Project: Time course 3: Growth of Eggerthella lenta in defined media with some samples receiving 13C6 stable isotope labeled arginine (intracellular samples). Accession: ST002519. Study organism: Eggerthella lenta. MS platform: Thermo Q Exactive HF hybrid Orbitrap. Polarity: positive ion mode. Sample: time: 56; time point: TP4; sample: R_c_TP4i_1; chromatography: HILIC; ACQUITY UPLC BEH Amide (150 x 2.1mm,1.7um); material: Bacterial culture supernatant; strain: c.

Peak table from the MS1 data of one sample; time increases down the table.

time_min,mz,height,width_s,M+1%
7.85,218.2120,3.3e4,10,-
7.86,198.1769,2.0e5,17,-
7.86,214.1239,6.8e4,7,-
7.86,134.0812,3.9e4,3,-
7.86,140.1265,3.6e4,30,-
7.88,95.0492,2.3e5,29,-
7.88,214.0602,1.0e5,7,-
7.89,196.1518,5.5e4,14,-
7.90,196.1561,7.4e4,8,-
7.90,213.2078,5.7e4,5,-
7.90,196.1193,5.5e4,14,-
7.92,88.0216,3.1e4,24,-
7.93,95.0492,2.5e5,13,11
7.93,85.0761,9.0e4,43,-
7.93,210.1972,7.2e4,25,-
7.93,220.1703,4.0e4,26,-
7.93,214.3116,3.1e4,6,-
7.94,88.0758,1.8e5,8,-
7.94,120.0656,1.3e5,21,-
7.94,216.0810,8.8e4,4,-
7.94,239.1496,4.1e4,5,-
7.95,114.0915,3.1e5,22,-
7.95,198.1769,2.2e5,6,-
7.95,105.0448,1.7e5,23,11
7.95,216.0739,5.1e4,6,-
7.95,160.1163,3.3e4,7,-
7.96,70.0653,2.2e5,4,-
7.96,107.9669,9.1e4,43,-
7.96,239.1062,5.2e4,3,-
7.97,214.0349,2.1e5,5,-
7.99,215.1047,1.0e5,8,-
7.99,198.1957,6.4e4,11,-
7.99,214.0399,5.1e4,8,-
7.99,562.3446,3.1e4,17,-
8.00,73.0761,1.3e5,10,-
8.00,119.0856,6.6e4,49,-
8.01,75.0999,3.4e5,4,-
8.01,107.0704,8.4e4,37,-
8.01,214.1268,6.8e4,33,-
8.01,227.2196,4.1e4,10,-
8.01,206.0668,3.1e4,18,-
8.02,169.0973,3.8e5,8,-
8.02,88.0758,1.9e5,6,-
8.02,132.0769,7.2e4,4,-
8.02,196.1529,4.8e4,8,-
8.02,236.9065,4.6e4,6,-
8.03,214.0310,3.1e5,7,13
8.03,120.1035,2.3e5,17,-
8.04,114.0914,2.8e5,5,-
8.04,214.1123,1.8e5,5,-
8.04,217.1293,8.0e4,3,-
8.04,152.0707,7.6e4,8,-
8.04,196.1207,6.7e4,3,-
8.04,214.0531,6.0e4,12,-
8.04,200.0744,3.9e4,23,-
8.05,197.1679,8.3e4,12,-
8.05,170.1004,3.1e4,14,-
8.06,92.0370,1.8e5,43,-
8.06,287.8891,4.6e4,16,-
8.07,75.0999,3.5e5,10,-
8.07,200.1640,3.4e4,33,-
8.08,70.0652,2.1e5,4,-
8.08,158.0192,4.7e4,7,-
8.08,214.2036,4.3e4,40,-
8.08,168.9198,3.9e4,42,-
8.09,214.0678,3.0e5,8,-
8.09,88.0757,2.0e5,2,-
8.09,214.1311,5.8e4,10,-
8.09,236.9066,4.0e4,5,-
8.09,208.1699,3.1e4,23,-
8.10,60.0446,3.5e5,14,-
8.10,159.1211,5.3e4,51,-
8.10,228.2324,4.1e4,20,-
8.11,214.0354,2.0e5,6,-
8.11,215.1049,1.0e5,7,-
8.11,209.9460,5.0e4,58,-
8.11,183.9890,3.6e4,27,-
8.11,213.1240,3.1e4,8,-
8.12,214.1466,3.1e5,12,-
8.12,214.1087,3.0e5,8,-
8.12,111.0918,2.5e5,16,-
8.12,214.0636,1.8e5,6,-
8.12,101.1074,1.7e5,40,-
8.12,215.0806,8.4e4,5,-
8.12,216.0743,6.8e4,7,-
8.12,196.2203,6.3e4,25,-
8.12,214.0480,5.5e4,5,-
8.12,196.1865,4.8e4,9,-
8.12,139.0503,4.4e4,11,-
8.13,98.0714,1.3e5,24,-
8.13,198.1962,6.2e4,9,-
8.13,159.0267,4.9e4,45,-
8.13,215.0775,3.8e4,13,-
8.14,158.0348,5.1e4,23,-
8.14,200.0742,4.7e4,12,-
8.14,314.8503,4.6e4,25,-
8.14,118.0701,3.7e4,9,-
8.14,142.0005,3.5e4,68,-
8.15,158.0194,4.6e4,22,-
8.15,179.0643,3.7e4,17,-
8.16,129.1023,1.7e5,9,-
8.16,214.1156,1.1e5,22,-
8.18,105.0448,1.5e5,4,-
8.18,213.2077,1.1e5,12,-
8.18,214.9772,1.0e5,10,-
8.18,213.9751,4.9e4,28,-
8.18,171.1129,4.7e4,36,-
8.19,102.0550,2.8e5,2,-
8.19,120.1035,2.5e5,13,-
8.19,226.1925,3.3e4,4,-
8.19,164.0296,2.4e5,4,-
8.19,219.9912,1.0e5,4,-
8.19,263.9547,5.1e4,4,-
8.21,214.9718,1.4e5,8,-
8.21,214.1422,1.3e5,6,-
8.21,241.9723,1.2e5,4,-
8.21,214.1190,8.7e4,14,-
8.22,60.0446,3.1e5,6,-
8.22,214.1123,1.8e5,6,-
8.22,203.1139,1.0e5,3,-
8.22,196.1522,5.9e4,10,-
8.22,462.1476,3.5e4,28,-
8.24,231.1109,1.2e5,5,-
8.25,90.0551,3.8e5,20,-
8.25,70.0653,2.3e5,10,-
8.25,88.0758,1.8e5,10,-
8.25,218.2121,4.1e4,11,-
8.25,228.2318,4.0e4,17,-
8.26,214.1499,2.1e5,5,-
8.26,215.0807,7.9e4,4,-
8.26,198.1740,4.1e4,5,-
8.26,236.9388,3.1e4,5,-
8.27,214.0502,6.2e4,4,-
8.27,277.9104,4.1e4,52,-
8.28,200.0743,4.6e4,13,-
8.29,214.1224,9.1e4,17,-
8.29,214.0525,8.1e4,8,-
8.29,178.0354,4.3e4,10,-
8.29,210.1847,3.7e4,20,-
8.29,184.1814,3.4e4,15,-
8.30,214.0319,3.0e5,17,12
8.30,215.1047,9.6e4,9,-
8.30,198.1960,5.4e4,4,-
8.30,220.8917,3.4e4,10,-
8.31,494.8122,1.8e5,3,-
8.31,197.1679,8.6e4,24,-
8.31,196.1836,7.4e4,33,-
8.31,470.8123,3.8e4,3,-
8.31,512.8231,3.4e4,3,-
8.33,216.0741,6.7e4,5,-
8.33,135.1018,3.5e4,18,-
8.33,225.2055,3.3e4,4,-
8.33,118.0885,3.3e4,41,-
8.33,90.0551,3.8e5,7,-
8.33,95.0492,2.8e5,24,-
8.33,198.1769,2.5e5,21,-
8.33,196.1209,6.2e4,4,-
8.33,76.0394,4.8e4,22,-
8.33,584.8597,3.7e4,7,-
8.34,60.0446,3.5e5,12,5
8.34,70.0653,2.3e5,10,-
8.34,111.0918,1.9e5,22,-
8.34,213.2129,1.3e5,6,-
8.34,223.9880,9.5e4,79,-
8.34,172.9567,4.0e4,28,-
8.34,196.9436,3.3e4,9,-
8.35,214.1292,5.1e4,10,-
8.37,132.1045,4.8e4,19,-
8.37,179.1432,3.4e4,10,-
8.38,213.9674,3.7e4,7,-
8.38,196.1482,3.6e4,11,-
8.39,114.0915,3.1e5,24,-
8.41,88.0758,2.1e5,17,-
8.41,214.3113,4.7e4,5,-
8.41,540.3322,3.2e4,24,-
8.42,100.0791,3.5e4,6,-
8.44,226.9513,4.9e4,15,-
8.44,288.1966,3.3e4,30,-
8.45,142.9482,8.5e4,25,-
8.46,101.0792,1.0e5,10,-
8.46,223.0545,3.5e4,4,-
8.47,90.0551,3.8e5,7,-
8.47,214.1496,2.6e5,2,-
8.47,105.0449,1.8e5,24,14
8.47,70.0653,1.8e5,4,-
8.47,91.0543,5.2e4,67,-
8.47,193.9299,4.4e4,32,-
8.47,209.0923,3.9e4,57,-
8.47,198.1598,3.3e4,8,-
8.47,106.0496,3.1e4,6,-
8.48,214.0705,3.3e5,7,-
8.48,196.1528,6.4e4,14,-
8.48,196.1182,6.2e4,8,-
8.49,166.0534,1.3e5,4,-
8.49,213.8683,4.2e4,6,-
8.50,158.0349,5.3e4,15,-
8.50,195.1224,5.0e4,6,-
8.52,130.0501,3.2e5,4,-
8.52,75.0999,2.4e5,3,-
8.52,100.1122,1.3e5,13,-
